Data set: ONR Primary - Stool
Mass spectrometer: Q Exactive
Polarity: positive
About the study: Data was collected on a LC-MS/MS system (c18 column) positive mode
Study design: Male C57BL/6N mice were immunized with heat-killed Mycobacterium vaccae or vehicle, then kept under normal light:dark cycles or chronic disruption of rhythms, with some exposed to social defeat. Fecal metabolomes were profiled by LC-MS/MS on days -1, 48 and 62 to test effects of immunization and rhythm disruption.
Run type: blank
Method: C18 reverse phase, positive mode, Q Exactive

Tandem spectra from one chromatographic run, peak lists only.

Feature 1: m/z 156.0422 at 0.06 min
++++ (> 50 %): m/z 156.042
+++ (20–50 %): m/z 113.964 / 72.937
++ (5–20 %): m/z 150.969 / 132.958 / 131.975 / 130.063 / 115.964 / 114.965 / 74.097
+ (≤ 5 %): m/z 133.975 / 132.976 / 116.966 / 111.984 / 104.143 / 90.948 / 73.938 / 67.991

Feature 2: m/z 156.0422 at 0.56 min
++++ (> 50 %): m/z 156.042
+++ (20–50 %): m/z 131.975 / 113.964 / 72.937
++ (5–20 %): m/z 132.958 / 130.063 / 115.964 / 114.966 / 90.948 / 74.097
+ (≤ 5 %): m/z 150.969 / 126.956 / 124.027 / 73.938

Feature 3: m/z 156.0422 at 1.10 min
++++ (> 50 %): m/z 156.042
+++ (20–50 %): m/z 131.975 / 113.964 / 72.937
++ (5–20 %): m/z 132.959 / 130.063 / 115.964 / 90.948 / 74.097
+ (≤ 5 %): m/z 150.969 / 132.975 / 114.965 / 73.938 / 70.958

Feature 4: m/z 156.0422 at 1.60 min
++++ (> 50 %): m/z 156.042 / 113.964
+++ (20–50 %): m/z 131.974 / 72.937
++ (5–20 %): m/z 132.959 / 115.964 / 114.965 / 90.948 / 74.097 / 73.938
+ (≤ 5 %): m/z 142.966 / 132.977 / 130.063 / 74.938

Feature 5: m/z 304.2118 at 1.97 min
++++ (> 50 %): m/z 215.128
+++ (20–50 %): m/z 304.211
++ (5–20 %): m/z 90.977
+ (≤ 5 %): m/z 246.154

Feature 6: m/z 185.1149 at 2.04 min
++++ (> 50 %): m/z 185.115 / 84.960
+++ (20–50 %): m/z 162.008
++ (5–20 %): m/z 163.115 / 134.012 / 102.970
+ (≤ 5 %): m/z 152.092 / 150.171 / 143.996 / 123.056 / 117.929 / 116.002 / 114.956 / 95.096 / 93.037 / 79.021 / 53.055

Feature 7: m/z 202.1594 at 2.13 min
++++ (> 50 %): m/z 202.159
+++ (20–50 %): m/z 142.159
++ (5–20 %): m/z 178.961 / 167.039 / 131.915 / 95.883 / 64.930
+ (≤ 5 %): m/z 57.931

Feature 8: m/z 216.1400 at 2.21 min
++++ (> 50 %): m/z 216.142
+++ (20–50 %): m/z 193.004
++ (5–20 %): m/z 176.147 / 169.181 / 157.026 / 133.927 / 92.053
+ (≤ 5 %): m/z 57.089

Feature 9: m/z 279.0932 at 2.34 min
++++ (> 50 %): m/z 279.094
+++ (20–50 %): m/z 69.045
++ (5–20 %): m/z 274.854 / 219.057 / 210.051 / 81.070 / 67.055

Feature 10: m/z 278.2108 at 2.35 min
++++ (> 50 %): m/z 278.211
++ (5–20 %): m/z 272.856 / 244.859 / 139.678 / 125.429 / 121.787 / 88.381 / 71.372 / 61.155

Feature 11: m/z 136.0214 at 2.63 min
++++ (> 50 %): m/z 136.022
++ (5–20 %): m/z 94.900
+ (≤ 5 %): m/z 70.942

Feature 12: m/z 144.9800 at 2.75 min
++++ (> 50 %): m/z 121.966
++ (5–20 %): m/z 103.956 / 62.930
+ (≤ 5 %): m/z 144.982

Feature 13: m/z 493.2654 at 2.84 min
++++ (> 50 %): m/z 258.957 / 254.963 / 240.947
+++ (20–50 %): m/z 325.041 / 274.989 / 272.974 / 256.979
++ (5–20 %): m/z 368.030 / 345.066 / 343.052 / 341.073 / 339.057 / 327.057 / 260.974 / 255.962
+ (≤ 5 %): m/z 409.135 / 359.082 / 315.216 / 183.165 / 146.812 / 115.065 / 91.914

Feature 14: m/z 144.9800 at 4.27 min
++++ (> 50 %): m/z 121.966
++ (5–20 %): m/z 103.956 / 62.929
+ (≤ 5 %): m/z 144.982

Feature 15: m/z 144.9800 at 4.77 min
++++ (> 50 %): m/z 121.966
++ (5–20 %): m/z 103.956 / 62.929
+ (≤ 5 %): m/z 144.982

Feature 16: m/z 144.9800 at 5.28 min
++++ (> 50 %): m/z 121.966
++ (5–20 %): m/z 103.956 / 62.929
+ (≤ 5 %): m/z 144.982

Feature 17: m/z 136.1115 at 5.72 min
++++ (> 50 %): m/z 136.112
++ (5–20 %): m/z 113.034 / 109.076 / 108.081
+ (≤ 5 %): m/z 66.975

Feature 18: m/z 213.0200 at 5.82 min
++++ (> 50 %): m/z 162.993
+++ (20–50 %): m/z 213.020 / 148.977
++ (5–20 %): m/z 191.024 / 189.008 / 145.043
+ (≤ 5 %): m/z 195.131 / 191.007 / 190.013 / 144.982 / 129.048 / 62.930

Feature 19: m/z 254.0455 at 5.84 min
++++ (> 50 %): m/z 254.046 / 204.019 / 148.977
++ (5–20 %): m/z 205.040 / 205.022 / 205.003 / 203.024 / 130.966
+ (≤ 5 %): m/z 212.237 / 191.024 / 186.009 / 150.975 / 62.929

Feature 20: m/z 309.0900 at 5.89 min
++++ (> 50 %): m/z 268.062
++ (5–20 %): m/z 309.088 / 229.015 / 228.019 / 227.035 / 210.009
+ (≤ 5 %): m/z 269.065 / 251.035 / 204.019 / 138.993 / 121.966 / 69.045

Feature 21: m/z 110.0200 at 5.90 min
++++ (> 50 %): m/z 87.004
++ (5–20 %): m/z 96.009 / 77.999 / 69.045
+ (≤ 5 %): m/z 97.009 / 93.045 / 90.948 / 88.004 / 86.007 / 83.060 / 72.937

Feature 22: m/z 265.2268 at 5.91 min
++++ (> 50 %): m/z 265.227
++ (5–20 %): m/z 80.948 / 69.045
+ (≤ 5 %): m/z 256.044

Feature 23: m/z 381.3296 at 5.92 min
++++ (> 50 %): m/z 381.329
+++ (20–50 %): m/z 145.043
++ (5–20 %): m/z 363.321 / 129.048
+ (≤ 5 %): m/z 365.299 / 364.321 / 347.288 / 345.275 / 208.964 / 147.022 / 131.027 / 127.876 / 113.017 / 95.016 / 80.948 / 69.045

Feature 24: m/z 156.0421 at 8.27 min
++++ (> 50 %): m/z 156.042 / 113.964 / 72.937
+++ (20–50 %): m/z 131.974 / 115.964 / 114.966 / 74.097
++ (5–20 %): m/z 150.969 / 133.975 / 132.976 / 132.958 / 130.063 / 90.948 / 73.938
+ (≤ 5 %): m/z 141.960 / 111.959 / 74.938

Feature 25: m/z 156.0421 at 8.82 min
++++ (> 50 %): m/z 156.042
+++ (20–50 %): m/z 131.974 / 113.964 / 72.938
++ (5–20 %): m/z 130.063 / 115.964 / 114.966 / 90.948 / 74.097
+ (≤ 5 %): m/z 132.977 / 132.958 / 117.879 / 111.959 / 96.938 / 74.938 / 73.938 / 53.939

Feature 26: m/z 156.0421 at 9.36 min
++++ (> 50 %): m/z 156.042 / 113.964 / 72.937
+++ (20–50 %): m/z 131.975 / 74.097
++ (5–20 %): m/z 115.964 / 114.966 / 90.948 / 73.938
+ (≤ 5 %): m/z 132.976 / 130.062 / 129.985 / 114.948 / 108.958 / 74.937

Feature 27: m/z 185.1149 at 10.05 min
++++ (> 50 %): m/z 185.115 / 84.960
+++ (20–50 %): m/z 162.007
++ (5–20 %): m/z 163.116 / 134.012 / 102.970
+ (≤ 5 %): m/z 126.954 / 93.037 / 88.882 / 60.045

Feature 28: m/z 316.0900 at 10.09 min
++++ (> 50 %): m/z 293.074
++ (5–20 %): m/z 316.090 / 275.063 / 148.978
+ (≤ 5 %): m/z 294.076 / 277.899 / 197.088 / 124.882 / 117.091

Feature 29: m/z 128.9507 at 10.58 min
++++ (> 50 %): m/z 111.968 / 86.007
+++ (20–50 %): m/z 128.951 / 118.967 / 88.908 / 55.935
++ (5–20 %): m/z 95.012 / 88.932 / 72.937 / 59.931 / 55.055
+ (≤ 5 %): m/z 124.954 / 112.967 / 88.968

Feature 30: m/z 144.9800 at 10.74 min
++++ (> 50 %): m/z 121.966
++ (5–20 %): m/z 103.956 / 62.929
+ (≤ 5 %): m/z 144.982

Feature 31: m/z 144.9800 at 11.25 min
++++ (> 50 %): m/z 121.966
++ (5–20 %): m/z 103.956 / 62.929
+ (≤ 5 %): m/z 144.982

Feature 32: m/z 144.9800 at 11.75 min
++++ (> 50 %): m/z 121.966
+++ (20–50 %): m/z 62.929
++ (5–20 %): m/z 103.956
+ (≤ 5 %): m/z 144.982

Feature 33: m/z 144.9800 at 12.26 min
++++ (> 50 %): m/z 121.966
++ (5–20 %): m/z 103.956 / 62.929
+ (≤ 5 %): m/z 144.982

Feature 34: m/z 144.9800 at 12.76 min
++++ (> 50 %): m/z 121.966
++ (5–20 %): m/z 103.956 / 62.929
+ (≤ 5 %): m/z 144.982

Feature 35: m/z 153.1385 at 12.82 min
++++ (> 50 %): m/z 153.138
+++ (20–50 %): m/z 98.007 / 89.002
++ (5–20 %): m/z 150.136 / 135.970 / 117.960 / 101.010 / 100.013 / 79.997
+ (≤ 5 %): m/z 54.997 / 50.070

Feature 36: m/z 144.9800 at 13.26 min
++++ (> 50 %): m/z 121.966
++ (5–20 %): m/z 103.956 / 62.929
+ (≤ 5 %): m/z 144.982

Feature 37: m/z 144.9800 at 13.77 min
++++ (> 50 %): m/z 121.966
+++ (20–50 %): m/z 103.956 / 62.929
+ (≤ 5 %): m/z 144.982

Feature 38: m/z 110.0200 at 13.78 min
++++ (> 50 %): m/z 87.004
++ (5–20 %): m/z 96.009 / 88.004 / 77.999 / 72.937 / 69.045
+ (≤ 5 %): m/z 97.010 / 93.045 / 90.948 / 86.006 / 83.061 / 70.065 / 68.050

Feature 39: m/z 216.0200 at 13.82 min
++++ (> 50 %): m/z 193.003
++ (5–20 %): m/z 216.019 / 162.993 / 160.977 / 148.977
+ (≤ 5 %): m/z 164.991

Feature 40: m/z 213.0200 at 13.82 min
++++ (> 50 %): m/z 162.993
+++ (20–50 %): m/z 213.020 / 148.977
++ (5–20 %): m/z 191.024 / 189.008 / 145.043
+ (≤ 5 %): m/z 195.131 / 191.007 / 190.012 / 144.982 / 129.048 / 62.929

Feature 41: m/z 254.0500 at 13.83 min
++++ (> 50 %): m/z 254.046 / 204.019 / 148.977
++ (5–20 %): m/z 205.040 / 205.022 / 205.003 / 203.024
+ (≤ 5 %): m/z 231.018 / 191.024 / 150.975 / 130.966 / 62.929

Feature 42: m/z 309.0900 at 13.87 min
++++ (> 50 %): m/z 268.062
++ (5–20 %): m/z 309.088 / 229.015 / 228.019 / 227.035 / 210.009
+ (≤ 5 %): m/z 269.066 / 251.037 / 204.019 / 186.992 / 138.993 / 121.966

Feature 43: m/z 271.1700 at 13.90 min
++++ (> 50 %): m/z 271.167 / 240.233
+++ (20–50 %): m/z 148.087 / 124.087
++ (5–20 %): m/z 254.247 / 254.140 / 230.140 / 213.114 / 189.114
+ (≤ 5 %): m/z 159.088
